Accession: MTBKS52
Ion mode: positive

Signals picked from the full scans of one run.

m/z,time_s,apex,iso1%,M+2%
154.970,841,2.5e1,-,-
536.180,841,1.8e1,-,-
447.119,841,1.5e1,-,-
223.065,841,1.3e1,-,-
244.884,841,1.2e1,-,-
109.519,841,6.1e0,-,-
101.509,842,1.2e1,-,-
125.970,842,1.1e1,-,-
108.024,842,7.1e0,-,-
223.989,842,4.5e1,-,-
165.985,842,2.1e1,-,-
102.127,842,1.0e1,-,-
196.000,842,9.1e0,-,-
167.993,842,8.1e0,-,-
547.168,842,6.1e0,-,-
115.965,843,2.5e1,-,-
284.919,843,2.4e1,-,-
337.290,843,2.1e1,-,-
493.186,843,8.1e0,-,-
178.994,843,1.6e1,-,-
526.449,843,1.2e1,-,-
185.991,843,7.1e0,-,-
140.999,844,3.9e1,-,-
685.131,844,1.4e1,-,-
178.988,844,1.2e1,-,-
141.988,844,3.9e1,-,-
483.279,845,3.6e1,23,-
269.098,845,2.4e1,-,-
286.910,845,2.0e1,-,-
124.959,845,1.0e1,-,-
110.019,845,3.8e1,-,-
291.611,845,1.9e1,-,-
153.956,845,8.3e0,-,-
352.324,846,5.1e1,-,-
537.190,846,3.8e1,-,-
570.474,846,1.6e1,-,-
243.211,846,9.8e0,-,-
532.374,846,5.1e0,-,-
336.158,846,3.4e1,-,-
138.975,846,1.2e1,-,-
261.228,847,2.3e1,-,-
332.152,847,2.1e1,-,-
443.341,847,1.1e1,-,-
186.982,847,4.0e1,-,-
614.486,847,1.4e1,-,-
109.102,847,7.1e0,-,-
235.175,848,9.1e0,-,-
123.117,848,6.1e0,-,-
467.272,848,3.1e1,-,-
271.095,849,3.7e1,-,-
540.198,849,3.5e1,-,-
610.380,849,1.0e1,-,-
408.371,849,7.1e0,-,-
312.265,849,1.8e1,-,-
112.970,849,6.6e0,-,-
542.209,850,1.5e1,-,-
487.379,850,9.1e0,-,-
291.616,850,2.1e1,-,-
142.997,850,1.7e1,-,-
263.250,850,8.6e0,-,-
521.225,850,6.1e0,-,-
271.101,851,4.2e1,-,-
578.209,851,3.3e1,-,-
115.967,851,2.3e1,-,-
511.216,851,1.1e1,-,-
102.131,851,1.0e1,-,-
493.157,851,5.1e0,-,-
224.988,852,1.1e1,-,-
619.112,852,7.1e0,-,-
337.156,852,4.9e1,-,-
144.984,852,1.7e1,-,-
526.446,852,1.5e1,-,-
108.026,852,8.1e0,-,-
1023.484,852,8.1e0,-,-
110.019,853,4.4e1,-,-
117.958,853,1.1e1,-,-
682.136,853,9.1e0,-,-
141.000,853,4.2e1,-,-
112.517,854,3.8e1,-,-
101.074,854,2.2e1,-,-
158.962,854,1.6e1,-,-
291.110,854,1.4e1,-,-
137.970,854,1.2e1,-,-
502.243,854,8.1e0,-,-
532.406,854,8.1e0,-,-
608.613,854,6.1e0,-,-
166.986,854,5.1e0,-,-
128.948,855,6.2e0,-,-
284.922,855,2.9e1,-,-
617.434,855,2.1e1,-,-
185.991,855,1.0e1,-,-
543.213,856,3.2e1,-,-
633.422,856,2.4e1,-,-
154.967,856,1.6e1,-,-
512.241,856,1.1e1,-,-
186.981,856,4.5e1,-,-
616.424,856,2.0e1,-,-
527.452,856,9.1e0,-,-
476.420,856,5.8e0,-,-
270.599,857,1.8e1,-,-
511.236,857,1.1e1,-,-
506.259,857,1.7e1,-,-
354.939,857,7.1e0,-,-
927.214,857,6.1e0,-,-
449.271,858,3.8e1,-,-
468.282,858,1.5e1,-,-
685.114,858,1.5e1,-,-
438.384,858,1.1e1,-,-
110.521,858,8.7e0,-,-
163.994,858,7.1e0,-,-
540.216,858,2.8e1,-,-
487.368,858,2.2e1,-,-
337.282,858,2.1e1,-,-
102.127,858,9.1e0,-,-
658.499,858,7.1e0,-,-
513.241,858,7.1e0,-,-
485.291,859,4.0e1,-,-
537.192,859,3.3e1,-,-
507.275,859,3.2e1,-,-
483.273,859,2.9e1,-,-
269.101,859,2.0e1,-,-
145.960,860,3.1e1,-,-
443.334,860,2.3e1,-,-
165.994,860,2.1e1,-,-
300.979,860,1.8e1,-,-
156.993,860,1.8e1,-,-
408.379,860,9.1e0,-,-
543.205,861,2.6e1,-,-
115.967,861,2.5e1,-,-
686.142,861,1.0e1,-,-
503.228,861,6.4e0,-,-
140.997,862,4.5e1,-,-
468.282,862,1.5e1,-,-
125.970,862,7.1e0,-,-
302.982,863,5.0e1,-,-
241.892,863,4.5e1,-,-
304.979,863,1.7e1,-,-
687.120,863,1.3e1,-,-
685.126,863,1.2e1,-,-
159.984,863,7.1e0,-,-
290.614,863,3.5e1,-,-
142.990,863,2.8e1,-,-
286.917,863,1.4e1,-,-
578.201,864,2.6e1,-,-
158.968,864,2.2e1,-,-
137.966,864,1.6e1,-,-
111.975,864,1.0e1,-,-
188.981,864,5.1e0,-,-
271.099,864,3.5e1,-,-
101.970,864,5.1e0,-,-
483.281,865,2.7e1,-,-
100.014,865,2.2e1,-,-
244.888,865,1.2e1,-,-
285.925,865,9.1e0,-,-
256.926,865,9.1e0,-,-
149.023,865,5.1e0,-,-
243.892,866,5.0e1,-,-
112.519,866,4.0e1,-,-
113.018,866,3.1e1,-,-
163.994,866,6.1e0,-,-
101.507,866,1.4e1,-,-
506.277,866,9.1e0,-,-
449.264,867,3.9e1,-,-
165.990,867,2.1e1,-,-
562.536,867,8.1e0,-,-
101.962,867,5.1e0,-,-
186.982,867,4.7e1,-,-
142.995,867,2.0e1,-,-
337.271,867,1.7e1,-,-
125.970,867,8.7e0,-,-
542.215,868,3.1e1,-,-
580.210,868,2.4e1,-,-
145.958,868,2.9e1,-,-
641.121,868,1.5e1,-,-
114.018,868,9.7e0,-,-
534.519,868,7.1e0,-,-
539.700,868,6.1e0,-,-
101.073,869,2.1e1,-,-
156.993,869,1.2e1,-,-
494.467,869,1.1e1,-,-
408.374,869,8.6e0,-,-
100.961,869,7.2e0,-,-
576.545,869,5.1e0,-,-
965.535,869,1.2e1,-,-
292.616,869,9.1e0,-,-
570.483,869,9.1e0,-,-
258.905,869,7.1e0,-,-
480.450,869,7.1e0,-,-
538.208,870,1.6e1,-,-
314.284,870,4.7e1,-,-
507.269,870,4.4e1,-,-
142.991,870,2.0e1,-,-
241.892,871,3.4e1,-,-
369.194,871,1.4e1,-,-
117.961,871,1.3e1,-,-
156.985,871,1.2e1,-,-
102.125,871,9.6e0,-,-
680.163,871,7.1e0,-,-
636.642,871,6.1e0,-,-
494.823,872,1.3e1,-,-
302.898,872,7.1e0,-,-
548.539,872,6.1e0,-,-
138.979,872,1.8e1,-,-
291.107,872,6.5e0,-,-
619.120,872,5.1e0,-,-
165.988,873,1.7e1,-,-
110.521,873,7.1e0,-,-
186.980,873,4.3e1,-,-
113.967,873,2.4e1,-,-
313.909,874,1.3e1,-,-
114.014,874,1.0e1,-,-
582.206,874,7.1e0,-,-
487.368,874,6.5e0,-,-
124.956,874,5.1e0,-,-
258.899,874,7.1e0,-,-
580.209,875,2.2e1,-,-
158.967,875,1.8e1,-,-
467.282,876,3.9e1,-,-
507.270,876,3.2e1,-,-
142.989,876,2.5e1,-,-
144.992,876,1.9e1,-,-
284.916,876,3.8e1,-,-
352.322,876,1.3e1,-,-
513.248,876,9.1e0,-,-
686.166,876,7.6e0,-,-
576.350,876,7.1e0,-,-
182.192,876,7.1e0,-,-
186.985,877,4.1e1,-,-
257.267,877,3.0e1,-,-
483.280,877,2.9e1,-,-
291.613,877,2.7e1,-,-
165.991,877,2.5e1,-,-
580.220,877,2.1e1,-,-
312.264,877,2.0e1,-,-
314.281,878,4.1e1,-,-
578.200,878,2.5e1,-,-
286.911,878,1.5e1,-,-
292.612,878,1.1e1,-,-
737.371,878,3.3e1,-,-
367.631,878,2.7e1,-,-
154.970,878,2.0e1,-,-
408.661,878,1.4e1,-,-
685.104,878,1.4e1,-,-
270.103,879,5.1e1,-,-
659.294,879,4.7e1,-,-
113.965,879,2.3e1,-,-
668.354,879,1.8e1,-,-
295.903,879,5.4e0,-,-
654.348,879,4.3e1,-,-
241.889,879,3.3e1,-,-
284.912,879,3.2e1,-,-
655.343,879,2.4e1,-,-
291.622,879,2.3e1,-,-
780.278,879,2.0e1,-,-
389.136,879,1.5e1,-,-
128.957,879,1.1e1,-,-
292.116,880,8.1e0,-,-
196.001,880,6.1e0,-,-
110.521,880,5.4e0,-,-
186.979,880,3.9e1,-,-
449.274,880,3.6e1,-,-
292.623,880,8.1e0,-,-
185.993,881,9.1e0,-,-
101.967,881,8.1e0,-,-
100.958,881,8.1e0,-,-
282.919,881,1.2e1,-,-
512.530,881,1.0e1,-,-
117.960,881,1.0e1,-,-
290.608,882,2.6e1,-,-
542.199,882,1.8e1,-,-
302.981,883,4.6e1,-,-
145.958,883,3.1e1,-,-
510.501,883,7.1e0,-,-
485.288,883,3.1e1,-,-
468.279,883,1.5e1,-,-
142.994,884,2.7e1,-,-
165.991,884,2.1e1,-,-
731.450,884,7.1e0,-,-
245.884,884,3.1e1,-,-
178.997,884,1.3e1,-,-
562.551,884,1.1e1,-,-
537.193,885,2.6e1,-,-
102.129,885,8.4e0,-,-
186.983,885,4.8e1,-,-
113.018,885,3.2e1,-,-
543.204,885,2.5e1,-,-
224.994,885,1.6e1,-,-
540.445,886,1.5e1,-,-
538.543,886,1.1e1,-,-
513.247,886,7.1e0,-,-
485.298,886,3.4e1,-,-
137.969,886,1.6e1,-,-
242.890,886,1.0e1,-,-
581.211,886,8.1e0,-,-
467.277,887,3.6e1,-,-
245.882,887,3.0e1,-,-
141.958,887,3.0e1,-,-
158.971,887,2.1e1,-,-
313.909,887,1.8e1,-,-
300.981,887,1.4e1,-,-
354.935,887,9.1e0,-,-
291.891,887,9.1e0,-,-
115.967,887,2.1e1,-,-
291.622,887,1.8e1,-,-
111.982,887,7.2e0,-,-
616.595,887,7.1e0,-,-
113.019,888,3.9e1,-,-
580.602,888,1.8e1,-,-
492.450,888,8.1e0,-,-
241.888,888,4.4e1,-,-
284.914,888,4.2e1,-,-
145.961,888,3.1e1,-,-
467.289,888,3.1e1,-,-
144.986,888,2.5e1,-,-
273.177,888,1.0e1,-,-
103.962,888,7.1e0,-,-
480.457,889,1.0e1,-,-
302.987,889,2.9e1,-,-
540.187,889,1.7e1,-,-
564.559,889,1.6e1,-,-
124.962,889,8.1e0,-,-
100.958,889,7.1e0,-,-
536.188,890,9.1e0,-,-
239.890,890,6.1e0,-,-
284.920,890,4.2e1,-,-
271.104,890,1.9e1,-,-
183.966,890,1.9e1,-,-
300.992,890,1.4e1,-,-
172.987,890,7.1e0,-,-
550.552,891,1.3e1,-,-
239.242,891,8.7e0,-,-
518.482,891,7.1e0,-,-
578.203,891,1.5e1,-,-
685.135,891,1.3e1,-,-
478.430,891,8.1e0,-,-
501.378,892,1.5e1,-,-
110.521,892,1.0e1,-,-
551.531,892,8.1e0,-,-
579.553,892,7.1e0,-,-
244.890,892,1.9e1,-,-
117.961,892,1.1e1,-,-
525.498,893,5.1e0,-,-
186.984,893,5.2e1,-,-
246.888,893,1.0e1,-,-
687.131,893,1.0e1,-,-
102.133,894,1.1e1,-,-
513.528,894,5.1e0,-,-
142.994,894,2.9e1,-,-
541.206,896,4.8e1,-,-
314.285,896,3.0e1,-,-
520.494,896,2.2e1,-,-
169.987,896,6.8e0,-,-
612.536,896,6.1e0,-,-
286.917,896,2.4e1,-,-
282.915,896,2.1e1,-,-
103.956,896,9.3e0,-,-
620.630,896,8.2e0,-,-
113.081,896,5.1e0,-,-
578.569,897,1.6e1,-,-
302.908,897,1.3e1,-,-
147.953,897,1.2e1,-,-
245.886,897,4.7e1,-,-
291.619,897,1.0e1,-,-
263.241,898,3.8e1,-,-
338.337,898,1.9e1,-,-
598.474,898,8.1e0,-,-
541.214,898,4.9e1,-,-
465.268,898,3.9e1,-,-
449.269,898,1.5e1,-,-
548.524,899,1.7e1,-,-
112.971,899,1.2e1,-,-
103.960,899,1.1e1,-,-
589.571,899,5.1e0,-,-
145.956,900,4.2e1,-,-
580.213,900,2.4e1,-,-
536.530,900,2.1e1,-,-
497.483,900,1.2e1,-,-
354.343,900,3.7e1,-,-
156.996,900,1.8e1,-,-
608.616,900,1.4e1,-,-
564.545,900,1.4e1,-,-
467.282,901,2.7e1,-,-
178.997,901,1.8e1,-,-
154.968,901,1.8e1,-,-
576.549,901,1.5e1,-,-
285.909,901,1.3e1,-,-
457.341,901,1.3e1,-,-
582.222,901,1.2e1,-,-
256.922,902,2.3e1,-,-
534.517,902,1.6e1,-,-
561.536,903,7.1e0,-,-
158.969,903,2.6e1,-,-
447.255,903,2.1e1,-,-
512.526,903,1.7e1,-,-
610.611,903,9.1e0,-,-
138.978,904,3.4e1,-,-
167.996,904,2.4e1,-,-
256.917,904,2.1e1,-,-
508.288,904,1.7e1,-,-
110.969,904,1.3e1,-,-
